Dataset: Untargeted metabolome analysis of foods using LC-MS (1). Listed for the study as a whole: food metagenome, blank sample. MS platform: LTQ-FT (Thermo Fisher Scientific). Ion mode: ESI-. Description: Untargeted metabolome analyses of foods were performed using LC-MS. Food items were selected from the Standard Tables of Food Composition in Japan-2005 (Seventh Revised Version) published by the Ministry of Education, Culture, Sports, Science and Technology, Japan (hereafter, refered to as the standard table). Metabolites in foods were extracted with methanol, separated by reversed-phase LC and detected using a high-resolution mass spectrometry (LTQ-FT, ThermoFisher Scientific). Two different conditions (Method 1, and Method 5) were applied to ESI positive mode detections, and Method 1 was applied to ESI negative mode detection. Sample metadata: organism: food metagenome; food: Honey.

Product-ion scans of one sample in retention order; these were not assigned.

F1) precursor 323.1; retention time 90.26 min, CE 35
101.0:24
113.0:31
142.9:22
155.0:5
160.9:100
167.0:6
179.0:17
203.0:17
221.1:25
233.1:84
235.2:4
251.1:8
259.5:4
263.0:4
275.0:5
279.3:42
305.1:57
305.8:5

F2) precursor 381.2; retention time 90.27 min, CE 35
293.4:12
309.3:7
319.3:100
337.3:46
363.4:4

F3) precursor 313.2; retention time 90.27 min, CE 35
185.0:11
213.3:10
223.3:2
225.0:2
227.4:3
241.3:4
249.0:5
251.2:89
251.9:2
253.3:63
255.1:3
267.3:11
269.2:15
270.2:2
277.2:4
295.2:100
297.2:5
313.4:8

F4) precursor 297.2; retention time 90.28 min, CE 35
183.0:56
184.0:11
197.1:11
198.0:7
203.2:2
223.3:2
225.3:8
233.1:5
235.3:6
251.4:11
253.3:100
260.5:2
269.3:4
279.2:52
280.6:2
281.3:6
297.3:7

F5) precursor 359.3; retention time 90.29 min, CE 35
341.4:100

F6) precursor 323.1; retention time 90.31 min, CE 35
101.0:16
113.0:27
119.0:5
125.0:8
130.9:4
143.0:27
161.0:100
167.0:4
179.0:10
203.0:11
221.2:21
233.1:74
235.2:8
263.2:5
279.3:40
293.1:4
295.2:5
305.2:55

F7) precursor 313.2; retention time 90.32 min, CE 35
185.0:13
197.1:6
199.2:4
213.2:9
235.2:2
239.2:3
241.2:3
249.2:8
251.3:54
253.3:52
255.1:5
267.3:13
269.3:16
270.1:4
285.4:3
293.3:2
295.2:100
297.3:6

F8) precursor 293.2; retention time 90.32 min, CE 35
85.0:3
96.7:4
124.0:3
130.7:7
155.1:2
203.2:4
205.1:5
217.1:6
219.1:3
221.2:4
229.2:4
247.3:2
249.4:22
257.2:9
265.3:11
273.6:3
275.0:100
276.0:7

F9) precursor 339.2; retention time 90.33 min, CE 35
170.1:8
183.0:82
184.1:16
196.8:6
198.1:3
225.2:6
239.0:4
245.2:6
271.3:5
275.4:5
281.2:3
284.3:3
293.2:9
294.3:12
295.4:17
310.2:3
321.3:100
323.3:55

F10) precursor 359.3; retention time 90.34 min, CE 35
341.3:100
343.3:3

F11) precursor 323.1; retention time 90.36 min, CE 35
100.9:28
112.9:30
119.1:6
128.9:5
131.0:7
141.1:5
142.9:31
161.0:100
179.0:17
203.1:14
215.1:6
221.1:27
233.0:80
235.1:10
275.1:14
279.2:33
305.1:48
323.1:5

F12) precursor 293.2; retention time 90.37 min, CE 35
113.1:3
130.9:9
143.1:5
203.2:15
209.0:3
231.5:3
233.2:4
235.2:7
249.2:21
249.9:5
251.0:4
257.2:4
263.3:3
265.3:16
273.3:5
275.1:100
276.0:11
279.3:3

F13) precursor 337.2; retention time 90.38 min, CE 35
293.3:100
319.2:11
320.3:2

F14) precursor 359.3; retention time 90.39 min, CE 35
341.3:100
343.3:7

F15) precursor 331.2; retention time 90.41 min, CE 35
177.0:2
181.9:3
236.9:3
251.4:17
253.3:8
257.1:2
269.2:5
285.1:8
287.5:3
289.3:4
295.3:5
299.2:3
303.2:2
313.3:100
315.0:4

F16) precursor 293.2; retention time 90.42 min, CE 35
101.0:7
131.1:4
139.0:5
173.1:3
179.1:6
197.2:3
203.1:5
211.2:3
217.1:5
221.1:3
225.4:8
235.3:7
246.9:5
249.3:33
263.4:6
265.4:8
275.0:100
275.8:3

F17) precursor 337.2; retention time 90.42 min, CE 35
293.3:100
319.3:8

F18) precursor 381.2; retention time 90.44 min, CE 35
293.3:14
294.4:9
309.2:5
310.4:9
319.3:77
320.3:100
336.4:2
337.3:30
338.3:51

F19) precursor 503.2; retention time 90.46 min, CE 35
161.1:100
178.9:41
221.2:35
245.9:6
281.0:23
323.1:82
341.1:56
362.5:8
389.2:8
400.2:14
404.9:5
442.2:6
445.5:19
457.2:8
458.8:25
467.5:7
484.9:25
485.6:11

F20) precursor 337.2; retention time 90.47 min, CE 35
293.3:100
319.3:7

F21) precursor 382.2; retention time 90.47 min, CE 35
293.3:9
294.4:11
309.2:6
310.3:10
319.3:52
320.4:100
337.2:22
338.3:44

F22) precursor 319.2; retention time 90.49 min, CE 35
123.9:11
247.5:2
257.3:4
275.3:100
301.2:3

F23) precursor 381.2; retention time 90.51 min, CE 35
293.4:9
294.3:12
309.5:5
310.4:6
319.2:66
320.3:100
337.3:23
338.3:42
364.5:3

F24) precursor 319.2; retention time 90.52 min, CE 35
123.9:11
275.3:100
299.3:3
301.3:4

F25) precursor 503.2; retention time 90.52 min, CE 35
143.0:7
160.9:49
179.1:25
221.1:15
247.2:7
323.1:100
341.2:30
401.5:7
413.1:14
431.2:12
441.5:9
443.2:7
444.5:7
446.4:8
456.8:17
459.3:11
467.4:10
485.0:41

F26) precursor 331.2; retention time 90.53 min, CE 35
100.9:5
113.3:7
190.0:15
223.3:5
241.1:5
246.2:5
285.2:10
313.3:100

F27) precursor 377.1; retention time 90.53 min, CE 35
119.0:14
143.1:9
161.0:69
179.0:100
206.3:5
221.1:15
250.7:11
257.0:5
262.8:15
280.7:16
313.2:9
315.0:5
333.3:19
341.1:68
358.4:6
359.2:30
360.0:6
377.2:8

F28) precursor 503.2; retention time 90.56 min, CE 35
161.1:55
179.0:22
221.0:19
262.9:10
281.1:8
293.1:6
323.2:100
337.2:7
341.3:10
367.2:6
413.5:30
415.5:10
431.0:10
447.4:11
458.5:13
467.2:8
484.3:7
485.1:32

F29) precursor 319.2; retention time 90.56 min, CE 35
124.1:9
247.5:3
275.3:100
283.5:2
301.2:5

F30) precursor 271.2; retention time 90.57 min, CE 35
155.2:2
197.1:6
199.3:5
207.3:4
209.1:19
211.2:4
213.8:3
215.0:3
223.2:5
225.2:39
227.2:25
235.1:12
243.1:4
251.2:6
253.2:100

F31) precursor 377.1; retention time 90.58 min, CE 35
112.8:21
143.1:8
161.0:73
179.0:100
221.1:7
240.4:5
247.5:9
250.6:7
263.0:22
281.0:5
293.2:5
333.2:12
334.2:4
341.2:93
344.4:6
358.1:9
359.1:21
361.5:5

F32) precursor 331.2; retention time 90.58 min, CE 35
235.1:4
237.1:2
247.3:3
251.3:24
253.2:3
271.2:2
287.1:4
287.8:3
295.3:7
311.3:2
313.2:100
313.8:2

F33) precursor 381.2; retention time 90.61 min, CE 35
293.4:11
309.4:7
319.3:100
337.2:45

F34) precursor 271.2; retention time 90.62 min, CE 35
155.1:4
197.3:8
203.1:5
209.2:7
211.2:3
213.1:4
217.2:3
225.2:40
227.1:14
228.1:4
235.2:7
239.2:2
243.1:4
251.5:6
253.2:100
255.4:9

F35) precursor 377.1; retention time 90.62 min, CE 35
112.9:9
161.0:91
179.0:100
221.2:12
262.8:37
280.7:9
300.2:14
305.1:8
310.4:9
322.6:7
333.2:24
335.3:8
341.1:63
344.4:9
348.6:8
358.3:24
359.3:39
361.3:14

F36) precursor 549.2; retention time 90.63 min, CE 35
267.1:5
331.1:5
349.3:6
363.1:6
400.0:10
419.0:6
455.6:5
463.3:5
487.7:5
491.7:6
501.0:8
502.5:12
503.2:100
504.2:7
505.2:16
519.1:6
520.4:5
535.4:5

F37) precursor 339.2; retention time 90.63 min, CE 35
170.0:5
182.9:86
184.0:6
197.1:10
198.0:3
225.3:3
239.2:8
267.4:4
271.3:8
285.1:3
293.1:8
294.5:27
295.3:36
303.1:6
321.3:100
323.2:73
323.9:3
339.1:3

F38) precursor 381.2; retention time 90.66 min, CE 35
293.4:13
309.4:7
319.3:100
337.2:43

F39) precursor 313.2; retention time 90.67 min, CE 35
183.9:4
185.0:11
197.1:5
211.3:3
213.3:6
241.1:3
249.4:3
251.4:100
253.3:28
267.3:12
268.4:3
269.2:25
271.0:3
283.2:3
295.3:97
313.3:4

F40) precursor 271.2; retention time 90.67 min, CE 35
102.8:2
159.2:2
183.1:5
193.2:3
197.4:6
203.1:3
209.0:3
211.3:4
213.1:2
225.2:39
227.1:41
235.2:13
243.3:6
251.2:7
252.7:4
253.3:100
255.1:11
271.2:2

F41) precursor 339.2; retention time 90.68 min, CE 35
183.0:75
184.0:10
197.1:5
198.1:3
211.1:3
212.0:4
239.2:4
243.3:2
271.3:6
275.3:3
293.3:8
294.2:10
295.3:27
297.1:4
311.3:3
321.3:100
323.2:31
339.2:10

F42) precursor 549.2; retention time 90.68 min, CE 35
241.5:3
266.1:6
277.1:6
316.3:4
330.3:3
339.2:4
393.3:5
453.2:4
471.2:5
485.1:5
486.6:9
494.4:11
502.2:5
503.2:100
504.9:7
505.6:7
531.2:9
533.3:5

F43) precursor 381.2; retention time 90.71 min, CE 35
293.3:10
309.3:7
319.3:100
337.2:43

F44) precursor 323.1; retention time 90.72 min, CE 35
97.0:4
100.9:21
112.9:31
119.0:8
125.0:6
128.9:4
142.9:24
159.2:4
160.9:100
179.0:17
203.0:18
221.1:16
233.1:100
235.0:13
275.0:9
279.1:8
304.5:4
305.2:61

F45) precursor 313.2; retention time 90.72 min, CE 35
184.0:5
185.0:18
197.4:2
199.1:3
213.3:9
224.9:3
227.4:2
241.1:7
251.2:100
253.3:21
255.1:2
267.4:7
269.2:19
295.2:84
296.0:3
297.2:2

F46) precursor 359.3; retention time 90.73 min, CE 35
341.3:100
343.3:3

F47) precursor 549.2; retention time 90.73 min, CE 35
228.0:3
255.3:4
341.5:4
344.8:5
394.3:4
417.1:8
423.3:4
459.7:3
463.4:4
489.4:5
501.3:7
503.2:100
505.3:18
521.2:5
526.9:8
530.7:8
531.5:17
534.5:6

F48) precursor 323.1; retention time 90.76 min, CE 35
100.9:14
113.0:28
118.9:5
125.0:5
130.8:3
143.1:21
161.0:100
166.9:5
179.1:12
191.1:3
203.1:10
215.1:5
221.1:15
233.1:77
235.2:11
275.3:5
279.2:7
305.1:45

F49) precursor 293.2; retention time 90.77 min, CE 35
97.0:5
123.1:3
123.8:3
131.0:3
161.1:5
185.0:4
203.1:12
208.7:3
209.4:3
221.2:3
232.8:4
235.2:6
249.2:29
265.3:6
266.5:4
275.0:100
275.9:16
276.9:3

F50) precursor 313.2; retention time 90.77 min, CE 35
183.2:3
184.2:3
185.0:6
186.0:3
197.2:4
213.1:9
225.2:3
249.2:3
251.4:57
253.2:21
267.3:12
269.4:17
295.2:100
313.4:3

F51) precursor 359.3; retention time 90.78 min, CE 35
341.3:100
343.2:3

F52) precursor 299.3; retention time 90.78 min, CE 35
184.9:10
215.2:6
225.2:10
227.4:8
237.3:38
238.8:7
253.2:71
254.3:17
255.3:65
257.0:10
263.0:17
271.0:19
272.2:9
279.3:9
281.2:100
282.5:6
283.2:22
284.1:7

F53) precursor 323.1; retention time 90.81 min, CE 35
100.9:21
113.0:38
118.8:13
125.0:8
131.0:7
143.0:33
161.0:100
179.0:18
197.0:4
203.1:11
221.1:16
233.0:77
235.0:11
255.0:6
277.2:5
279.3:9
293.0:7
305.2:78

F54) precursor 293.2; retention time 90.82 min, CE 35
96.9:3
113.1:3
130.8:3
161.0:3
211.0:4
221.2:3
227.2:4
233.1:8
235.2:3
237.4:3
247.0:3
249.1:27
251.4:9
257.4:7
265.2:6
275.1:100
275.9:10
278.9:6

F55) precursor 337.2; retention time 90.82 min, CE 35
293.3:100
319.3:4

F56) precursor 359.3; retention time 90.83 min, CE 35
341.4:100
343.4:4

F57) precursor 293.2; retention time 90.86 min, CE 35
127.2:3
131.1:9
143.1:3
173.1:9
179.1:4
182.0:4
191.1:4
203.2:6
225.0:3
233.3:4
235.2:2
247.3:2
249.2:19
263.1:2
265.2:3
273.8:3
275.0:100
276.0:6

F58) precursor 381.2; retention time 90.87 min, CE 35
293.3:6
294.3:12
309.5:7
310.3:6
319.3:69
320.3:100
337.3:35
338.3:44
364.1:3

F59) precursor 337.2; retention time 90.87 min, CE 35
293.3:100
319.3:4

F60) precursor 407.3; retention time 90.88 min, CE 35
343.3:4
389.4:100

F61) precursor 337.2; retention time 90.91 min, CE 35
293.3:100
319.2:3

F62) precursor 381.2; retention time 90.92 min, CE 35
293.3:6
294.3:10
309.3:6
310.3:7
319.3:80
320.4:100
337.2:38
338.3:42

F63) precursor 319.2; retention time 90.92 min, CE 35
94.9:3
124.0:7
275.3:100
299.4:3
301.3:5

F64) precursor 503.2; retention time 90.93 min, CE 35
143.0:13
153.0:11
161.0:34
178.9:66
221.2:37
263.1:11
311.0:9
323.1:100
341.2:20
390.0:13
430.5:10
442.5:13
454.4:11
456.7:31
458.0:14
459.4:27
467.2:10
485.1:80

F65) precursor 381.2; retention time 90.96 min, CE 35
293.4:8
294.4:10
309.3:6
310.4:6
319.3:94
320.3:100
337.2:39
338.2:39

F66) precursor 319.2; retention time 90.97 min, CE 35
95.0:4
123.9:7
275.3:100
301.2:3

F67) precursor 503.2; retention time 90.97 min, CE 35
161.0:27
179.0:28
221.1:43
261.0:7
277.3:8
280.9:7
323.2:100
341.0:17
395.2:8
399.4:12
411.4:8
431.5:6
442.9:14
449.4:14
459.3:8
483.9:9
485.1:32
486.2:14

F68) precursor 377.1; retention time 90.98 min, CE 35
118.7:7
131.0:11
161.0:70
179.0:100
221.1:21
250.8:28
263.0:30
280.9:11
293.3:13
300.5:11
302.3:6
307.2:6
317.6:7
333.1:21
341.1:61
344.4:11
358.3:20
359.2:30

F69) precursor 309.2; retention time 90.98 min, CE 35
237.3:3
247.1:2
263.0:2
265.3:39
273.2:3
291.2:100

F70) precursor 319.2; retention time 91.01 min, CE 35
94.9:4
123.9:10
275.2:100
301.1:3

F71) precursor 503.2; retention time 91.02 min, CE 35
143.0:11
160.9:49
178.8:22
221.0:25
262.7:9
269.3:17
290.9:11
323.2:100
341.1:10
389.1:9
399.9:7
454.9:14
457.0:9
458.5:12
459.3:10
484.8:35
485.6:10
486.3:9

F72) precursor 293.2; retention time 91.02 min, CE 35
101.2:8
122.1:5
136.1:8
181.2:3
204.0:6
209.2:9
210.2:5
231.2:6
237.1:4
250.2:48
252.2:6
253.2:11
257.4:8
265.2:4
275.3:100
276.2:87
277.1:14
280.2:4

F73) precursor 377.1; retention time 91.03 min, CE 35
113.0:5
143.0:5
161.0:55
179.0:100
207.8:5
221.1:15
226.2:12
250.9:11
255.3:6
257.0:5
263.0:30
280.8:9
301.3:5
335.0:9
341.1:62
344.2:12
357.3:5
359.1:29

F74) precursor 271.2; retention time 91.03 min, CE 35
121.0:2
155.1:2
157.1:2
179.9:5
185.0:8
197.2:3
209.1:4
211.1:7
225.3:41
227.2:32
228.1:3
235.3:15
240.9:3
243.1:6
251.2:6
253.3:100
255.2:8
